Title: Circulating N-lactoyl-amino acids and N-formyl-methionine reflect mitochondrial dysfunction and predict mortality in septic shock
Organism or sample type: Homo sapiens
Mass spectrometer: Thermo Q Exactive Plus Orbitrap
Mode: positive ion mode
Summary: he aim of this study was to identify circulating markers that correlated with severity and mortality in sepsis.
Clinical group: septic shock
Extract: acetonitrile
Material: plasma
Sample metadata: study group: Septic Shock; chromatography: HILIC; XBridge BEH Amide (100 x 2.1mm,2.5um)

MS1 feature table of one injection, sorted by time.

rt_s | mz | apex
470 | 122.081 | 1.4e6
470 | 142.948 | 1.0e6
470 | 164.930 | 5.6e5
470 | 104.071 | 3.5e5
470 | 262.907 | 2.3e5
470 | 220.926 | 1.9e5
470 | 279.686 | 1.2e5
470 | 214.032 | 1.1e5
470 | 300.892 | 7.5e4
470 | 239.001 | 7.4e4
470 | 278.881 | 7.4e4
475 | 221.150 | 2.8e5
475 | 158.922 | 1.4e5
475 | 289.151 | 1.1e5
475 | 293.171 | 8.7e4
476 | 215.016 | 9.4e4
476 | 204.135 | 7.7e4
479 | 70.065 | 4.6e5
480 | 112.087 | 1.4e5
480 | 151.601 | 8.5e4
481 | 158.093 | 9.1e5
481 | 88.076 | 5.0e5
481 | 218.150 | 1.2e5
482 | 175.125 | 1.1e6
482 | 112.087 | 3.9e5
482 | 235.057 | 2.0e5
482 | 148.108 | 1.1e5
482 | 339.039 | 9.7e4
482 | 173.103 | 9.3e4
482 | 146.093 | 9.0e4
482 | 333.034 | 8.4e4
484 | 219.083 | 6.3e5
484 | 371.213 | 5.1e5
484 | 117.074 | 4.1e5
484 | 213.075 | 4.0e5
484 | 145.108 | 4.0e5
484 | 175.132 | 2.9e5
484 | 175.042 | 2.9e5
484 | 295.078 | 2.7e5
484 | 175.104 | 2.0e5
484 | 177.061 | 2.0e5
484 | 85.076 | 1.8e5
484 | 129.114 | 1.5e5
484 | 179.090 | 1.4e5
484 | 491.171 | 1.3e5
484 | 114.103 | 1.3e5
484 | 393.194 | 1.2e5
484 | 520.121 | 1.1e5
484 | 253.096 | 9.1e4
484 | 542.103 | 8.5e4
484 | 469.190 | 8.2e4
484 | 489.192 | 7.4e4
485 | 349.231 | 1.5e6
485 | 175.127 | 1.5e6
485 | 175.111 | 1.4e6
485 | 70.065 | 8.2e5
485 | 74.097 | 3.2e5
485 | 175.106 | 3.0e5
485 | 157.108 | 2.2e5
485 | 131.129 | 8.6e4
485 | 351.172 | 8.2e4
485 | 87.079 | 8.0e4
486 | 158.093 | 1.1e6
486 | 72.081 | 1.0e5
486 | 173.861 | 9.0e4
487 | 84.081 | 1.6e6
487 | 148.116 | 7.9e5
487 | 102.091 | 6.0e5
487 | 252.134 | 5.1e5
487 | 73.063 | 1.2e5
487 | 123.594 | 9.9e4
488 | 191.139 | 6.6e5
488 | 118.123 | 2.8e5
488 | 176.389 | 1.3e5
488 | 365.188 | 1.3e5
490 | 74.024 | 1.4e5
490 | 173.863 | 1.3e5
490 | 146.980 | 9.0e4
490 | 116.074 | 8.0e4
491 | 175.112 | 1.5e6
491 | 183.110 | 2.5e5
491 | 162.126 | 1.0e5
491 | 192.080 | 9.1e4
491 | 133.102 | 7.4e4
492 | 148.116 | 1.5e6
492 | 102.091 | 8.9e5
492 | 129.102 | 4.9e5
492 | 128.071 | 4.2e5
492 | 99.092 | 3.8e5
492 | 98.097 | 2.3e5
492 | 190.157 | 1.9e5
492 | 359.164 | 1.1e5
492 | 113.107 | 1.1e5
492 | 144.138 | 9.8e4
492 | 85.065 | 9.8e4
492 | 98.060 | 9.4e4
492 | 119.090 | 8.8e4
492 | 327.009 | 8.5e4
493 | 88.076 | 5.3e5
493 | 155.079 | 3.4e5
493 | 289.054 | 2.4e5
493 | 100.076 | 2.2e5
493 | 207.051 | 1.6e5
493 | 293.218 | 8.8e4
495 | 191.077 | 9.5e5
495 | 179.128 | 6.3e5
495 | 172.072 | 6.2e5
495 | 144.982 | 1.7e5
495 | 311.035 | 1.6e5
495 | 185.069 | 1.5e5
495 | 97.076 | 1.4e5
495 | 279.203 | 9.0e4
495 | 98.071 | 8.7e4
496 | 260.197 | 6.0e5
496 | 127.098 | 5.6e5
496 | 357.250 | 4.9e5
496 | 275.038 | 9.0e4
497 | 117.074 | 6.0e5
497 | 74.097 | 3.1e5
497 | 189.170 | 1.5e5
497 | 175.043 | 1.5e5
498 | 116.075 | 8.7e4
498 | 133.092 | 7.5e4
499 | 134.101 | 6.2e5
499 | 492.115 | 1.3e5
499 | 134.094 | 8.8e4
499 | 133.093 | 8.3e4
499 | 116.067 | 7.8e4
503 | 86.097 | 2.4e5
503 | 514.097 | 1.4e5
504 | 142.948 | 5.7e5
504 | 130.050 | 3.8e5
504 | 185.129 | 9.4e4
507 | 180.904 | 1.2e5
507 | 163.108 | 8.7e4
516 | 130.123 | 7.5e4
518 | 142.948 | 7.2e5
527 | 130.050 | 6.3e5
527 | 298.188 | 5.1e5
527 | 131.082 | 1.1e5
528 | 99.067 | 8.4e4
531 | 325.161 | 7.4e4
532 | 189.087 | 1.5e5
536 | 177.087 | 5.2e5
537 | 159.149 | 9.8e5
546 | 156.077 | 1.1e6
546 | 347.013 | 4.5e5
546 | 465.969 | 3.0e5
546 | 302.020 | 1.7e5
546 | 383.965 | 1.6e5
546 | 315.061 | 1.2e5
546 | 712.994 | 9.1e4
547 | 389.973 | 3.8e5
547 | 368.995 | 1.2e5
551 | 235.093 | 1.3e6
551 | 367.992 | 1.0e6
551 | 331.054 | 4.6e5
551 | 443.986 | 2.8e5
551 | 344.014 | 2.7e5
551 | 160.061 | 1.0e5
551 | 363.036 | 9.8e4
551 | 148.061 | 9.7e4
551 | 276.196 | 8.6e4
551 | 348.014 | 8.2e4
552 | 487.951 | 1.8e5
552 | 405.947 | 1.1e5
552 | 132.066 | 8.7e4
552 | 324.002 | 8.0e4
553 | 346.018 | 9.0e4
558 | 120.066 | 8.7e4
560 | 104.071 | 3.7e5
560 | 315.065 | 9.9e4
562 | 75.055 | 5.8e5
562 | 89.035 | 1.5e5
566 | 156.077 | 1.0e6
566 | 170.093 | 6.8e5
580 | 170.093 | 6.0e5
580 | 128.954 | 4.5e5
581 | 172.072 | 4.9e5
583 | 156.077 | 1.0e6
595 | 156.077 | 9.6e5
595 | 128.954 | 5.0e5
599 | 156.077 | 9.0e5
605 | 128.954 | 5.3e5
610 | 128.954 | 5.2e5
616 | 128.954 | 5.2e5
627 | 156.077 | 7.7e5
630 | 128.954 | 5.7e5
630 | 88.076 | 5.3e5
630 | 144.928 | 1.9e5
630 | 104.992 | 1.0e5
632 | 242.908 | 7.6e4
641 | 156.077 | 6.6e5
663 | 156.077 | 6.4e5
664 | 142.948 | 8.9e5
664 | 128.954 | 5.3e5
664 | 164.930 | 3.5e5
664 | 220.926 | 3.3e5
664 | 262.907 | 1.6e5
679 | 156.077 | 5.6e5
